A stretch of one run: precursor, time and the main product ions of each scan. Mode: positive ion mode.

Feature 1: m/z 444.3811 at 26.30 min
strong (>30%): 426.424 427.321
medium (5-30%): 179.102 253.121 268.317 304.351 311.336 313.310 322.356 330.285 359.112 367.228 370.330 372.432 381.316 386.362 388.377 389.265 398.454 399.423 409.173 428.242 435.216
weak (<5%): 319.335 326.135 339.388 387.279 425.499

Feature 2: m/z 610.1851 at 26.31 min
strong (>30%): 355.070
medium (5-30%): 149.045 221.084 239.095 281.051 285.010 299.062 400.985 415.037 418.995
weak (<5%): 167.055 225.042 266.999 344.976 489.056

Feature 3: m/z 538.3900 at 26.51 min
strong (>30%): 505.200 520.517 521.312
medium (5-30%): 184.048 281.078 283.123
weak (<5%): 282.093

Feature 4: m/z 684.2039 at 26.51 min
strong (>30%): 149.045 221.084 225.043 285.010 341.018 359.029
medium (5-30%): 167.055 223.063 239.095 281.051 299.062 324.986 342.996 355.070 400.985 418.996 429.087
weak (<5%): 102.128 209.009 227.022 266.999 344.976 474.999 552.607

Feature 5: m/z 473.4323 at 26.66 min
strong (>30%): 361.157 417.219
medium (5-30%): 109.102 123.042 123.081 123.117 305.094
weak (<5%): 95.086 106.920 107.086 119.085 121.101 123.867 132.138 137.096 137.132 146.981 149.060 149.133 151.148 159.118 163.149 163.193 181.084 215.883 267.116 303.762 423.721

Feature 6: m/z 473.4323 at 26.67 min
strong (>30%): 417.343 455.443 456.413
medium (5-30%): 347.390 385.225 389.204 413.310 415.351 418.418 427.440 429.374 437.418 438.419 441.390
weak (<5%): 149.142 179.180 244.009 269.254 287.198 311.348 329.205 338.997 357.247 371.244 409.700 416.508 430.134 431.377

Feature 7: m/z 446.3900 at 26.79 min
strong (>30%): 346.243 446.389
medium (5-30%): 99.045 106.921 109.100 113.096 125.058 133.930 147.157 149.060 158.027 176.992 222.012 255.188 256.300 297.277 310.045 311.387 338.792 339.904 345.240 360.030 366.304 416.321 428.312 428.384
weak (<5%): 133.923

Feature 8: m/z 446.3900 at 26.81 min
strong (>30%): 428.454 429.347 430.142
medium (5-30%): 346.380 411.405 431.036 446.395
weak (<5%): 244.200 260.266 319.219 320.251 321.369 342.147 361.059 362.242 369.342 386.272 389.367 390.356 401.489 402.393 403.233 404.442 410.764 418.445

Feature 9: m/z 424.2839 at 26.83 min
strong (>30%): 237.151 266.246 406.399
medium (5-30%): 265.154 282.222 310.217 326.337 364.185 378.383 405.423 407.436 422.399
weak (<5%): 222.217 236.283 238.112 264.261 301.343 337.325 350.418 365.206 368.387 389.348 392.460 409.467

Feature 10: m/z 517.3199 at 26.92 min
strong (>30%): 391.253 499.457
medium (5-30%): 251.261 255.215 377.252 443.406 457.425 459.383 461.399 475.500 481.350 482.134 485.410 500.454
weak (<5%): 327.185 369.301 371.177 385.280 403.362 417.363 419.357 433.442 441.414 445.485 460.200 472.327 473.418 476.518

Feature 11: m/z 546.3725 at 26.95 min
strong (>30%): 104.107 487.279
medium (5-30%): 104.976 121.065 123.081 133.086 146.982 165.090 209.118 210.187 247.204 291.232 366.178 403.201
weak (<5%): 123.112 184.078 428.341 528.989

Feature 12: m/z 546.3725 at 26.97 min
strong (>30%): 528.478 529.452
medium (5-30%): 459.320 486.431 487.414 488.496 510.690 511.368 527.530 537.659
weak (<5%): 221.059 278.151 307.206 401.428 403.270 434.506 460.953 470.397 483.401 489.462 500.529 504.490 509.977 530.631

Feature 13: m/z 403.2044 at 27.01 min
strong (>30%): 347.124
medium (5-30%): 291.057 329.120 385.327
weak (<5%): 283.281 348.013 367.353 386.353

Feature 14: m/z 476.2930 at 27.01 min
strong (>30%): 195.138 385.238
medium (5-30%): 95.085 109.101 111.080 123.117 133.086 139.075 149.134 151.148 177.128 295.263 309.280 357.241 363.273 364.281 386.382 424.855 457.403 458.406 459.277 476.296
weak (<5%): 136.068 153.977 169.791 209.914

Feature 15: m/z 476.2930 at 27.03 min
strong (>30%): 441.384 459.424
medium (5-30%): 195.168 457.531
weak (<5%): 385.347 420.363 440.448 460.346

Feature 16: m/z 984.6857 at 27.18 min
strong (>30%): 227.152 967.749
medium (5-30%): 199.119 331.303 353.255 949.913 967.018 968.879
weak (<5%): 243.207 271.292 287.184 337.296 441.377 503.499 513.484 531.422 549.461 769.796 785.564 804.600 837.570 899.551 903.623 926.531 935.826

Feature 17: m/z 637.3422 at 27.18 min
strong (>30%): 353.188 581.287 637.344
medium (5-30%): 165.031 241.062 297.125 393.087 525.162 525.225 581.212
weak (<5%): 229.099 239.083 337.024

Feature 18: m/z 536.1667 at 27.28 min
strong (>30%): 149.045 281.051 299.062 415.037
medium (5-30%): 167.056 221.084 223.064 239.095 341.018 344.977 359.029
weak (<5%): 147.066 225.043 326.966 355.070 503.108

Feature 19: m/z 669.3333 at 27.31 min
strong (>30%): 369.183 557.207 613.270 669.332
medium (5-30%): 181.026 301.156 313.120 501.143
weak (<5%): 245.094 283.110 383.200

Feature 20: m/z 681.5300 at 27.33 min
strong (>30%): 133.086 177.112 510.368 594.426
medium (5-30%): 97.102 102.067 117.091 124.081 131.071 184.074 221.138 376.258 681.535
weak (<5%): 102.128 107.870 133.009 140.178 155.099 161.117 175.096 199.125 227.104 230.273 345.652 405.282 431.829 679.746

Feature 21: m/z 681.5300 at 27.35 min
strong (>30%): 594.493 673.172
medium (5-30%): 547.118 663.437 664.390
weak (<5%): 251.760 341.401 353.210 355.968 378.019 385.460 399.878 525.170 531.928 595.407 607.460 620.039 621.459 623.471 629.160 651.274

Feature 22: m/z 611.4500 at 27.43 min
strong (>30%): 355.070 356.071
medium (5-30%): 149.045 221.084 222.085 239.095 240.096 281.051 282.052 285.010 286.010 299.062 300.062 309.279 401.985 416.037 419.996 490.055
weak (<5%): 150.044 167.056 344.976 374.083 400.986 415.037 418.995

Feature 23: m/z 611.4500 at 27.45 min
strong (>30%): 355.102 356.111 594.525
medium (5-30%): 357.157 372.138 578.163 593.433 595.509
weak (<5%): 221.100 222.092 281.053 282.048 357.907 371.226 416.161 551.475 579.426 587.252

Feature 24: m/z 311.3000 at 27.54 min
strong (>30%): 275.289 293.284
medium (5-30%): 109.125 123.076 137.182 143.152 149.197 151.136 165.198 167.123 241.286 251.258 255.309 279.237 294.343 311.297
weak (<5%): 111.094 125.090 139.107 179.203 193.171 199.060 209.197 223.220 227.210 233.206 265.291 269.286

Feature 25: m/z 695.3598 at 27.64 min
strong (>30%): 594.487 635.560 637.495 677.532 678.526
medium (5-30%): 353.296 407.147 506.528 549.558 555.348 565.395 575.557 583.482 593.341 597.603 601.697 610.521 611.479 621.578 634.615 636.588 639.515 650.464 651.433 659.500 660.627 663.612 676.586

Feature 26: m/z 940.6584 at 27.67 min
strong (>30%): 199.139 227.179 566.311 923.779
medium (5-30%): 331.303 567.289 856.613 923.035
weak (<5%): 228.100 359.268 487.384 531.453 584.347 853.735 924.632

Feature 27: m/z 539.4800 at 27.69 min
strong (>30%): 149.045 282.052 283.049 284.049 299.062 300.063 301.059 302.060 417.036 418.036
medium (5-30%): 104.107 106.916 150.044 151.041 167.055 168.056 169.052 184.073 223.063 281.052 284.268 302.827 346.974 347.973 361.027 362.025 416.039 506.105

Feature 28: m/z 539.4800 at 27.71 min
strong (>30%): 522.063
medium (5-30%): 270.338 283.075 479.341 506.161 523.203
weak (<5%): 281.194 282.020 284.079 381.335 451.317 455.254 465.397 481.395 504.500 505.281 507.277 520.841

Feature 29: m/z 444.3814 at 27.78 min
strong (>30%): 311.294 318.240 388.279 426.389 427.308
medium (5-30%): 123.096 188.166 209.068 223.130 224.166 286.210 296.292 307.293 325.321 339.282 345.236 358.985 360.010 367.195 384.167 385.230 386.463 387.378 399.327 408.349 409.336 429.126 435.683

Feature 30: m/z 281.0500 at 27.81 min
strong (>30%): 263.212
medium (5-30%): 81.114 109.138 123.148 125.120 137.160 193.099 206.074 207.207 221.240 223.135 224.827 239.286 245.220 262.325 264.269
weak (<5%): 127.151 139.167 155.188 161.087 166.215 177.116 197.199 199.232 205.125 211.008 246.156 253.308

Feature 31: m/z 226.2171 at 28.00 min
strong (>30%): 191.158 208.176 209.175
medium (5-30%): 150.148 173.129
weak (<5%): 86.108 163.173

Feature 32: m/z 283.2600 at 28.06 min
strong (>30%): 247.297 265.289 266.277 283.264
medium (5-30%): 177.209 184.230 213.216 223.188
weak (<5%): 135.128 137.984 153.200 167.048 169.959 228.250 237.270 241.216 251.293

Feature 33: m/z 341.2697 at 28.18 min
strong (>30%): 324.302
medium (5-30%): 116.950 229.209 230.188 282.232 296.324 297.367 299.299 300.262 306.340 325.271
weak (<5%): 117.966 166.146 284.250 285.300 295.353 307.298 308.325 310.352

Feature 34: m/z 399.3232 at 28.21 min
strong (>30%): 255.123 299.159 381.398
medium (5-30%): 128.977 149.031 198.982 267.086 273.179 287.210 311.363 339.067 341.348 343.155 353.371 367.308 371.266 382.297
weak (<5%): 110.957 193.119 215.196 229.146 241.036 255.882 269.260 296.323 325.309 363.401 369.362

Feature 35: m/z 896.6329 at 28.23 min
strong (>30%): 199.118 227.157 879.689
medium (5-30%): 809.578 878.569
weak (<5%): 199.964 227.999 287.234 331.361 359.314 459.435 487.499 531.404 681.666 689.795 711.643 799.011 811.551

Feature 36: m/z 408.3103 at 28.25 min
strong (>30%): 221.177 250.194 266.180 362.331 390.384 391.341
medium (5-30%): 109.145 123.077 135.994 149.193 203.185 220.189 222.195 249.226 273.318 290.264 294.244 305.284 310.286 334.389 347.757 349.250 351.282 352.384 361.434 372.413 376.431 389.431

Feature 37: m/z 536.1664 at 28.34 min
strong (>30%): 149.045 281.052 299.062 415.037
medium (5-30%): 167.056 221.084 223.064 239.095 341.018 344.977 359.029
weak (<5%): 147.066 225.043 326.966 355.070 503.109

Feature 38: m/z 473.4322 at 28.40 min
strong (>30%): 417.269 455.409 456.376
medium (5-30%): 207.192 253.215 341.145 347.330 389.213 399.236 413.339 415.471 418.325 427.447 437.505 438.494
weak (<5%): 123.043 225.162 267.304 327.222 342.314 355.370 356.409 362.292 371.352 410.720 441.480 445.463 457.424

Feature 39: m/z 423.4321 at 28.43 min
strong (>30%): 140.111 405.406
medium (5-30%): 363.373 367.282 377.449 406.380
weak (<5%): 151.178 193.191 301.243 321.389 365.327 381.322 391.415

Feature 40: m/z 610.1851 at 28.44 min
strong (>30%): 355.071
medium (5-30%): 149.045 221.085 239.095 281.052 285.010 299.062 400.986 415.037 418.996
weak (<5%): 167.056 171.138 225.043 227.201 228.204 267.000 344.977

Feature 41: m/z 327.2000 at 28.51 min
strong (>30%): 215.037 249.198 251.039
medium (5-30%): 105.063 109.140 133.172 137.094 151.191 175.082 183.174 197.206 215.885 221.259 239.242 243.258 247.261 253.143 265.294 267.139 268.292 271.298 283.256 285.341 291.259
weak (<5%): 95.115 171.120 177.185 211.233

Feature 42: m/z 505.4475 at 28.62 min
strong (>30%): 393.321 505.446
medium (5-30%): 281.196 351.323
weak (<5%): 108.045 140.107 239.198 310.282 433.402 490.424

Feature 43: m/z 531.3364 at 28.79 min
strong (>30%): 475.261
medium (5-30%): 264.915 309.162 377.301 419.200 441.257 443.237 446.360
weak (<5%): 204.105 401.185 418.293 419.300

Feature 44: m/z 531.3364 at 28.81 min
strong (>30%): 475.338
medium (5-30%): 441.350 446.507 473.471 512.852 513.536
weak (<5%): 377.408 401.259 419.491 443.410 457.349 471.271 474.480 487.219 495.459 497.377

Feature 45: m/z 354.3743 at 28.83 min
strong (>30%): 319.365 336.410 337.338
medium (5-30%): 266.867 295.318
weak (<5%): 103.137 175.216

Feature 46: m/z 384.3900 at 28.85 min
strong (>30%): 355.376 356.380 366.373
medium (5-30%): 354.373
weak (<5%): 95.087 109.101 147.821 171.040 226.217 240.074 240.232 268.264 276.333 282.280 296.295 322.159 324.325 331.334 342.362 354.249

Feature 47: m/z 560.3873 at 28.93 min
strong (>30%): 473.318 542.476 543.439 551.534
medium (5-30%): 123.054 325.277 413.455 436.347 441.497 447.352 448.519 471.556 474.555 475.355 476.074 483.403 484.437 487.353 496.729 498.430 500.382 501.345 502.383 523.583 524.789 525.426 532.651 541.680

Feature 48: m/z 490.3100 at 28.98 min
strong (>30%): 472.284 473.381
medium (5-30%): 351.378 402.035 405.361 416.404 428.238 430.451 431.358 432.454 455.314 458.414
weak (<5%): 221.060 328.035 332.277 335.405 364.375 372.237 375.449 377.317 378.325 403.130 427.200 445.824 446.528 448.290 457.773 482.179

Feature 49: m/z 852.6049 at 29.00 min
strong (>30%): 199.105 227.183 835.663
medium (5-30%): 765.677
weak (<5%): 228.270 243.286 271.285 331.327 459.400 487.366 503.478 767.426 794.565 834.824

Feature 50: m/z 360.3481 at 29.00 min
strong (>30%): 116.053 191.107 192.110 342.279
medium (5-30%): 97.065 115.076 204.138 218.155 231.970 268.300 316.263
weak (<5%): 97.101 102.092 106.916 109.101 111.117 140.068 275.981 304.081 313.030

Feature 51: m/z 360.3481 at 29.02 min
strong (>30%): 115.074 305.138 343.253
medium (5-30%): 97.050 99.123 127.139 141.146 191.171 263.090 304.238 307.200 316.362 319.178 342.312
weak (<5%): 111.077 116.109 123.113 133.079 137.139 139.181 151.137 192.138 204.260 255.163 277.333 295.330 302.291 325.338

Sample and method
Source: Homo sapiens
Acquired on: LTQ Orbitrap Velos
Study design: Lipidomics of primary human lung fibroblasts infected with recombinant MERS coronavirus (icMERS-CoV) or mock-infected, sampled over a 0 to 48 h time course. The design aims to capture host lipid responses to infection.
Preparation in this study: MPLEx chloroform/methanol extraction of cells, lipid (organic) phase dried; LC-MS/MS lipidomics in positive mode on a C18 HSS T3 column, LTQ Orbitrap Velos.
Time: 12 h
Method: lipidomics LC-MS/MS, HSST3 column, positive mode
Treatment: icMERS-CoV infection
Material: primary lung fibroblasts
Study: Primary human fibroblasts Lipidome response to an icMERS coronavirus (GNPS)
